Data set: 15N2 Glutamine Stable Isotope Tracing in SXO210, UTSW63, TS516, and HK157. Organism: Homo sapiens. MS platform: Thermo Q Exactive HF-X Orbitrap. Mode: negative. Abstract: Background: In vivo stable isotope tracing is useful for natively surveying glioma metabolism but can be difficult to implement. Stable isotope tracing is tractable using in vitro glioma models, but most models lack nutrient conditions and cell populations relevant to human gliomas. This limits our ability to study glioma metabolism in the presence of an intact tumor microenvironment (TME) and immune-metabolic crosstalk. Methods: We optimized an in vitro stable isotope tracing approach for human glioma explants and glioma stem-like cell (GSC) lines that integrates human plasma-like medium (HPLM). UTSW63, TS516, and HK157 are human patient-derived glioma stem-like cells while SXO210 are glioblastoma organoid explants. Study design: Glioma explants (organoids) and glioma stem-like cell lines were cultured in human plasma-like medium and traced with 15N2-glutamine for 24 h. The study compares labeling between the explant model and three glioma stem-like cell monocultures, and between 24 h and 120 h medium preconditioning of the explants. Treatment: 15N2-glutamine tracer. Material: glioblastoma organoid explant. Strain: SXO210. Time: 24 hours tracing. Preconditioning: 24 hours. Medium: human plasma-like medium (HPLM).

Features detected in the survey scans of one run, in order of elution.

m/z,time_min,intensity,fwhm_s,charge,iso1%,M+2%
164.984,8.97,1.0e5,8,-,-,-
77.040,8.99,6.4e5,5,-,-,-
171.006,8.99,4.1e5,10,-,-,-
153.030,8.99,9.1e4,15,-,-,-
233.154,8.99,7.0e4,12,-,-,-
300.883,8.99,6.8e4,7,-,-,-
77.810,8.99,5.4e4,9,-,-,-
174.041,9.01,4.4e5,10,-,-,-
73.029,9.01,3.8e5,5,-,-,-
225.254,9.01,3.1e5,13,-,-,-
155.004,9.01,2.6e5,9,-,-,-
126.019,9.01,1.5e5,5,-,-,-
125.024,9.01,9.9e4,13,-,-,-
140.986,9.01,9.9e4,22,-,-,-
165.031,9.02,4.3e5,3,-,-,-
131.035,9.02,3.0e5,16,-,-,-
558.064,9.02,1.5e5,9,-,-,-
99.009,9.02,1.5e5,22,-,-,-
315.041,9.02,1.2e5,10,-,-,-
89.043,9.02,7.5e4,20,-,-,-
341.999,9.02,7.0e4,8,-,-,-
191.056,9.02,7.0e4,20,-,-,-
242.985,9.04,1.2e5,71,-,-,-
165.897,9.04,1.2e5,46,-,-,-
103.040,9.04,9.2e4,17,-,-,-
93.036,9.04,6.5e4,9,-,-,-
456.857,9.04,5.6e4,7,-,-,-
147.030,9.06,1.4e5,25,-,-,-
427.965,9.06,9.2e4,12,-,-,-
89.026,9.06,7.9e4,39,-,-,-
135.045,9.06,6.1e4,7,-,-,-
314.928,9.06,5.9e4,10,-,-,-
72.507,9.06,4.5e4,8,-,-,-
161.045,9.08,4.9e5,25,-,-,-
127.001,9.08,9.5e4,9,-,-,-
112.040,9.08,8.4e4,25,-,-,-
71.014,9.08,5.5e4,17,-,-,-
356.992,9.10,3.0e5,13,-,-,-
112.004,9.10,7.3e4,7,-,-,-
156.944,9.10,6.0e4,7,-,-,-
155.004,9.12,2.6e5,17,-,-,-
165.984,9.12,2.2e5,26,-,-,-
160.949,9.12,1.5e5,70,-,-,-
333.059,9.12,1.2e5,8,-,-,-
374.979,9.12,9.0e4,12,-,-,-
162.020,9.12,7.1e4,13,-,-,-
77.040,9.14,4.7e5,18,-,-,-
225.254,9.14,2.8e5,21,-,-,-
147.030,9.14,2.1e5,8,-,-,-
323.028,9.14,1.7e5,10,-,-,-
96.977,9.14,1.1e5,36,-,-,-
297.153,9.14,1.0e5,18,-,-,-
351.997,9.14,1.0e5,9,-,-,-
156.030,9.14,6.6e4,22,-,-,-
122.008,9.14,5.5e4,8,-,-,-
73.029,9.16,5.0e5,15,-,-,-
162.562,9.16,2.4e5,27,-,-,-
143.108,9.16,1.5e5,28,-,-,-
451.986,9.16,9.8e4,10,-,-,-
396.865,9.16,8.0e4,25,-,-,-
380.905,9.16,7.7e4,45,-,-,-
163.004,9.16,7.7e4,10,-,-,-
194.013,9.18,5.0e5,7,-,-,-
348.998,9.18,4.3e5,10,1,28,-
385.957,9.18,3.4e5,10,-,-,-
130.051,9.18,2.1e5,10,-,-,-
121.039,9.18,1.4e5,22,-,-,-
116.959,9.18,1.2e5,30,-,-,-
225.007,9.18,1.2e5,14,-,-,-
425.949,9.18,9.9e4,8,-,-,-
341.999,9.18,7.6e4,8,-,-,-
172.998,9.18,7.3e4,7,-,-,-
196.065,9.18,6.5e4,13,-,-,-
234.921,9.18,6.3e4,14,-,-,-
238.108,9.18,6.1e4,13,-,-,-
123.009,9.18,6.0e4,13,-,-,-
168.991,9.20,3.2e5,8,-,-,-
261.073,9.20,2.7e5,27,-,-,-
122.025,9.20,2.2e5,346,-,-,-
291.083,9.20,1.7e5,7,-,-,-
302.533,9.20,1.4e5,10,-,-,-
167.997,9.20,1.1e5,10,-,-,-
323.037,9.20,1.0e5,25,-,-,-
159.030,9.20,9.6e4,15,-,-,-
324.945,9.20,9.5e4,6,-,-,-
368.985,9.20,9.1e4,12,-,-,-
89.513,9.20,3.9e4,9,-,-,-
246.968,9.22,1.2e5,5,-,-,-
187.025,9.22,9.3e4,14,-,-,-
130.087,9.22,4.5e4,10,-,-,-
127.040,9.22,4.4e4,13,-,-,-
606.074,9.24,5.6e5,12,-,-,-
167.532,9.24,2.7e5,46,-,-,-
171.102,9.24,2.5e5,329,-,-,-
85.029,9.24,1.3e5,20,-,-,-
116.072,9.24,8.8e4,16,-,-,-
297.243,9.24,8.7e4,15,-,-,-
119.483,9.24,7.5e4,14,-,-,-
77.868,9.24,5.8e4,60,-,-,-
344.958,9.25,8.0e4,14,-,-,-
339.928,9.25,7.1e4,77,-,-,-
78.043,9.25,4.7e4,10,-,-,-
77.878,9.25,4.2e4,25,-,-,-
154.014,9.27,8.6e4,28,-,-,-
133.014,9.27,7.1e4,7,-,-,-
94.995,9.29,1.3e5,23,-,-,-
94.038,9.29,8.0e4,15,-,-,-
132.868,9.29,5.5e4,8,-,-,-
94.963,9.29,5.2e4,20,-,-,-
298.886,9.29,4.5e4,13,-,-,-
165.006,9.31,5.1e5,5,-,-,-
181.014,9.31,4.9e5,24,-,-,-
93.036,9.31,7.8e4,8,-,-,-
147.030,9.33,5.5e5,9,-,-,-
167.534,9.33,2.7e5,22,-,-,-
119.011,9.33,1.7e5,35,-,-,-
356.898,9.33,1.2e5,112,-,-,-
271.105,9.33,8.5e4,35,-,-,-
185.155,9.33,6.3e4,7,-,-,-
165.580,9.33,5.3e4,13,-,-,-
97.029,9.33,4.9e4,18,-,-,-
165.003,9.35,3.1e5,37,-,-,-
166.026,9.35,2.9e5,12,-,-,-
119.037,9.35,2.3e5,7,-,-,-
164.148,9.35,9.5e4,35,-,-,-
218.986,9.35,9.4e4,37,-,-,-
193.014,9.35,9.0e4,13,-,-,-
108.022,9.35,6.8e4,27,-,-,-
99.020,9.35,6.8e4,113,-,-,-
233.155,9.35,6.0e4,10,-,-,-
77.822,9.35,5.9e4,31,-,-,-
362.906,9.35,5.8e4,8,-,-,-
212.835,9.35,4.7e4,18,-,-,-
113.036,9.35,3.6e4,13,-,-,-
229.012,9.37,1.2e5,15,-,-,-
347.040,9.37,9.7e4,7,-,-,-
72.009,9.37,9.4e4,53,-,-,-
337.898,9.37,8.5e4,54,-,-,-
187.097,9.37,8.5e4,90,-,-,-
324.983,9.37,7.9e4,37,-,-,-
76.032,9.37,5.3e4,25,-,-,-
233.924,9.39,1.0e5,32,-,-,-
267.029,9.39,1.0e5,10,-,-,-
177.040,9.39,9.9e4,24,-,-,-
225.062,9.39,6.8e4,27,-,-,-
138.987,9.39,5.3e4,18,-,-,-
165.007,9.41,3.2e5,16,-,-,-
160.025,9.41,1.3e5,13,-,-,-
237.124,9.41,7.6e4,28,-,-,-
120.022,9.41,5.9e4,8,-,-,-
322.986,9.43,1.6e5,20,-,-,-
99.009,9.43,1.4e5,29,-,-,-
135.971,9.43,1.4e5,28,-,-,-
112.004,9.43,1.0e5,5,-,-,-
157.006,9.43,9.4e4,40,-,-,-
155.038,9.43,7.3e4,28,-,-,-
113.061,9.43,6.1e4,10,-,-,-
299.026,9.43,5.9e4,39,-,-,-
172.916,9.43,5.1e4,12,-,-,-
316.992,9.43,4.4e4,17,-,-,-
77.811,9.43,3.9e4,15,-,-,-
164.978,9.45,5.8e5,6,-,-,-
77.040,9.45,3.9e5,13,-,-,-
100.985,9.45,2.8e5,144,-,-,-
112.052,9.45,8.5e4,16,-,-,-
214.833,9.45,7.9e4,32,-,-,-
318.921,9.45,6.4e4,16,-,-,-
179.035,9.45,6.4e4,15,-,-,-
275.935,9.45,5.6e4,9,-,-,-
276.943,9.45,5.3e4,12,-,-,-
94.982,9.47,1.1e5,22,-,-,-
234.976,9.47,7.2e4,31,-,-,-
84.009,9.47,6.8e4,15,-,-,-
300.883,9.47,6.5e4,38,-,-,-
174.962,9.47,6.0e4,20,-,-,-
96.986,9.47,4.0e4,16,-,-,-
346.993,9.49,5.6e5,12,-,-,-
98.025,9.49,3.0e5,212,-,-,-
238.108,9.49,7.4e4,32,-,-,-
326.982,9.49,6.1e4,22,-,-,-
328.984,9.49,4.7e4,17,-,-,-
119.037,9.50,2.1e5,5,-,-,-
171.066,9.50,1.3e5,60,-,-,-
94.995,9.50,1.1e5,15,-,-,-
154.062,9.50,1.0e5,51,-,-,-
164.940,9.50,7.5e4,12,-,-,-
207.051,9.50,7.5e4,28,-,-,-
173.000,9.50,5.1e4,24,-,-,-
164.462,9.50,4.9e4,8,-,-,-
119.483,9.50,4.5e4,17,-,-,-
103.957,9.50,4.4e4,9,-,-,-
259.022,9.52,4.5e5,15,-,-,-
147.030,9.52,1.4e5,10,-,-,-
119.032,9.52,9.6e4,35,-,-,-
173.009,9.52,8.8e4,8,-,-,-
167.058,9.52,5.6e4,10,-,-,-
262.976,9.52,5.5e4,21,-,-,-
434.875,9.52,5.4e4,30,-,-,-
378.880,9.52,4.9e4,7,-,-,-
119.011,9.54,1.4e5,13,-,-,-
171.139,9.54,1.0e5,24,-,-,-
103.040,9.54,8.6e4,20,-,-,-
195.906,9.54,7.5e4,23,-,-,-
94.963,9.54,4.4e4,12,-,-,-
118.051,9.54,4.3e4,15,-,-,-
145.014,9.56,3.2e5,10,-,-,-
119.037,9.56,2.6e5,13,-,-,-
159.066,9.56,9.8e4,32,-,-,-
269.212,9.56,5.7e4,12,-,-,-
123.009,9.56,4.9e4,12,-,-,-
191.020,9.56,4.4e4,17,-,-,-
286.974,9.58,5.7e4,13,-,-,-
87.047,9.58,5.4e4,10,-,-,-
264.945,9.58,5.3e4,7,-,-,-
96.971,9.58,4.3e4,13,-,-,-
212.075,9.60,1.8e5,36,-,-,-
147.946,9.60,1.7e5,77,-,-,-
241.012,9.60,1.2e5,8,-,-,-
121.039,9.60,1.1e5,14,-,-,-
522.886,9.60,7.0e4,12,-,-,-
352.104,9.60,5.4e4,58,-,-,-
123.020,9.60,5.0e4,7,-,-,-
220.887,9.62,1.2e5,85,-,-,-
289.033,9.62,1.1e5,10,-,-,-
302.890,9.62,9.4e4,43,-,-,-
196.065,9.62,8.5e4,22,-,-,-
159.030,9.64,4.3e4,16,-,-,-
116.934,9.66,1.5e5,59,-,-,-
96.977,9.66,1.1e5,30,-,-,-
242.966,9.66,8.0e4,42,-,-,-
224.165,9.66,5.6e4,39,-,-,-
237.091,9.66,5.1e4,8,-,-,-
89.026,9.66,4.7e4,12,-,-,-
195.030,9.66,3.7e4,9,-,-,-
77.040,9.68,3.8e5,9,-,-,-
121.026,9.68,2.2e5,10,-,-,-
119.032,9.68,7.5e4,16,-,-,-
291.083,9.68,6.0e4,23,-,-,-
200.912,9.68,5.6e4,13,-,-,-
130.087,9.68,5.5e4,31,-,-,-
233.155,9.68,5.4e4,28,-,-,-
242.961,9.68,5.1e4,20,-,-,-
87.020,9.70,4.2e4,18,-,-,-
236.988,9.72,9.3e4,12,-,-,-
156.944,9.72,8.7e4,161,-,-,-
396.865,9.72,7.1e4,7,-,-,-
440.883,9.74,9.1e4,73,-,-,-
248.057,9.74,6.8e4,44,-,-,-
94.963,9.74,4.5e4,16,-,-,-
115.004,9.75,5.9e5,10,-,-,-
155.004,9.75,2.6e5,57,-,-,-
167.535,9.75,1.7e5,16,-,-,-
194.997,9.75,7.7e4,14,-,-,-
71.014,9.75,7.1e4,22,-,-,-
133.043,9.75,7.1e4,7,-,-,-
314.965,9.75,6.2e4,6,-,-,-
138.987,9.75,5.3e4,14,-,-,-
210.008,9.77,4.2e5,12,-,-,-
78.919,9.77,5.5e4,8,-,-,-
130.957,9.77,5.2e4,18,-,-,-
255.238,9.77,4.8e4,21,-,-,-
366.986,9.77,4.0e4,8,-,-,-
87.047,9.79,5.8e4,34,-,-,-
146.046,9.79,5.8e4,20,-,-,-
108.022,9.79,5.2e4,29,-,-,-
324.971,9.79,4.0e4,13,-,-,-
121.004,9.81,4.7e5,14,-,-,-
165.001,9.81,2.3e5,5,-,-,-
182.997,9.81,1.3e5,15,-,-,-
172.916,9.81,5.2e4,10,-,-,-
139.015,9.81,4.5e4,17,-,-,-
181.009,9.83,3.3e5,339,-,-,-
165.007,9.83,2.5e5,16,-,-,-
310.902,9.83,1.8e5,8,-,-,-
292.891,9.83,1.6e5,27,-,-,-
565.048,9.83,1.4e5,10,-,-,-
362.051,9.83,1.1e5,9,-,-,-
238.994,9.83,8.0e4,64,-,-,-
323.038,9.83,5.5e4,37,-,-,-
157.062,9.83,5.4e4,14,-,-,-
264.944,9.83,4.7e4,8,-,-,-
77.823,9.83,4.2e4,10,-,-,-
165.044,9.85,8.4e4,28,-,-,-
164.984,9.85,7.9e4,13,-,-,-
94.030,9.85,6.9e4,51,-,-,-
139.938,9.85,6.0e4,8,-,-,-
112.052,9.85,5.3e4,36,-,-,-
259.022,9.87,6.0e5,10,-,-,-
121.054,9.87,4.9e5,7,-,-,-
119.059,9.87,1.5e5,35,-,-,-
155.037,9.87,7.6e4,32,-,-,-
162.020,9.87,5.1e4,8,-,-,-
165.031,9.89,3.5e5,37,-,-,-
167.536,9.89,1.3e5,15,-,-,-
302.928,9.89,4.7e4,12,-,-,-
119.482,9.89,3.9e4,12,-,-,-
112.015,9.89,3.7e4,8,-,-,-
121.026,9.91,2.3e5,15,-,-,-
169.098,9.91,1.1e5,29,-,-,-
116.072,9.91,5.0e4,64,-,-,-
109.942,9.91,4.1e4,6,-,-,-
115.076,9.93,3.1e5,349,-,-,-
165.006,9.93,2.8e5,13,-,-,-
119.011,9.93,1.5e5,16,-,-,-
129.092,9.93,1.2e5,107,-,-,-
119.060,9.93,1.1e5,8,-,-,-
166.063,9.93,1.0e5,20,-,-,-
140.986,9.93,9.1e4,20,-,-,-
326.187,9.93,8.0e4,83,-,-,-
154.966,9.93,7.7e4,53,-,-,-
94.963,9.93,5.7e4,14,-,-,-
127.040,9.93,4.8e4,18,-,-,-
338.895,9.93,4.2e4,16,-,-,-
302.947,9.95,1.0e5,49,-,-,-
281.248,9.95,6.1e4,61,-,-,-
125.024,9.95,5.2e4,22,-,-,-
200.912,9.95,4.2e4,8,-,-,-
286.912,9.97,1.3e5,42,-,-,-
89.026,9.97,8.6e4,17,-,-,-
123.020,9.97,6.1e4,6,-,-,-
165.002,9.99,3.1e5,6,-,-,-
225.254,9.99,1.6e5,12,-,-,-
92.975,9.99,9.4e4,61,-,-,-
300.490,9.99,7.4e4,97,-,-,-
123.009,9.99,7.1e4,27,-,-,-
380.905,9.99,6.9e4,20,-,-,-
101.026,9.99,5.6e4,10,-,-,-
269.212,9.99,5.5e4,9,-,-,-
95.986,9.99,4.8e4,13,-,-,-
90.010,9.99,4.3e4,9,-,-,-
125.036,9.99,3.8e4,17,-,-,-
152.986,10.00,2.1e5,9,-,-,-
212.835,10.00,8.7e4,8,-,-,-
167.535,10.02,1.5e5,18,-,-,-
223.020,10.02,1.3e5,57,-,-,-
119.011,10.02,1.2e5,13,-,-,-
247.022,10.02,7.8e4,45,-,-,-
165.897,10.02,7.5e4,68,-,-,-
119.037,10.04,1.7e5,7,-,-,-
164.148,10.04,8.0e4,45,-,-,-
156.912,10.04,4.7e4,23,-,-,-
139.015,10.04,4.0e4,10,-,-,-
114.936,10.06,2.8e5,99,-,-,-
167.058,10.06,5.8e4,6,-,-,-
242.961,10.06,5.0e4,7,-,-,-
434.875,10.06,4.8e4,14,-,-,-
314.928,10.06,4.0e4,10,-,-,-
344.958,10.08,9.0e4,39,-,-,-
234.921,10.08,8.7e4,42,-,-,-
362.906,10.08,8.6e4,37,-,-,-
164.940,10.08,8.4e4,35,-,-,-
114.056,10.08,7.8e4,39,-,-,-
174.962,10.08,7.7e4,10,-,-,-
234.976,10.08,7.2e4,49,-,-,-
384.951,10.08,5.3e4,10,-,-,-
173.000,10.08,5.2e4,15,-,-,-
165.047,10.08,4.3e4,23,-,-,-
286.916,10.10,9.1e4,55,-,-,-
456.857,10.10,7.6e4,66,-,-,-
162.561,10.10,7.0e4,22,-,-,-
318.921,10.10,6.8e4,51,-,-,-
388.892,10.10,5.7e4,9,-,-,-
112.015,10.10,4.9e4,12,-,-,-
254.882,10.10,4.3e4,8,-,-,-
96.977,10.12,1.2e5,25,-,-,-
155.947,10.12,9.9e4,21,-,-,-
237.124,10.12,7.9e4,137,-,-,-
233.155,10.12,7.6e4,10,-,-,-
322.986,10.12,6.6e4,28,-,-,-
260.918,10.12,6.0e4,35,-,-,-
407.902,10.12,5.1e4,8,-,-,-
150.002,10.12,4.7e4,47,-,-,-
165.039,10.14,1.8e5,15,-,-,-
99.009,10.14,7.9e4,14,-,-,-
282.207,10.14,5.2e4,21,-,-,-
366.986,10.14,4.6e4,18,-,-,-
77.823,10.14,4.4e4,38,-,-,-
122.607,10.14,3.8e4,6,-,-,-
77.880,10.14,3.7e4,27,-,-,-
94.994,10.16,1.3e5,27,-,-,-
71.014,10.16,4.8e4,18,-,-,-
101.080,10.16,4.5e4,53,-,-,-
221.082,10.16,4.0e4,13,-,-,-
173.045,10.16,3.9e4,13,-,-,-
241.980,10.18,1.9e5,14,-,-,-
94.038,10.18,4.2e4,20,-,-,-
204.970,10.20,1.4e5,45,-,-,-
292.946,10.20,1.0e5,40,-,-,-
166.026,10.20,7.9e4,17,-,-,-
241.217,10.20,7.6e4,77,-,-,-
158.127,10.20,7.0e4,13,-,-,-
299.026,10.20,6.8e4,20,-,-,-
119.482,10.20,4.7e4,16,-,-,-
127.040,10.20,4.6e4,13,-,-,-
370.869,10.20,3.9e4,10,-,-,-
121.005,10.22,4.2e5,7,-,-,-
286.974,10.22,8.6e4,38,-,-,-
209.934,10.22,7.0e4,36,-,-,-
156.066,10.22,5.5e4,8,-,-,-
396.865,10.22,5.1e4,13,-,-,-
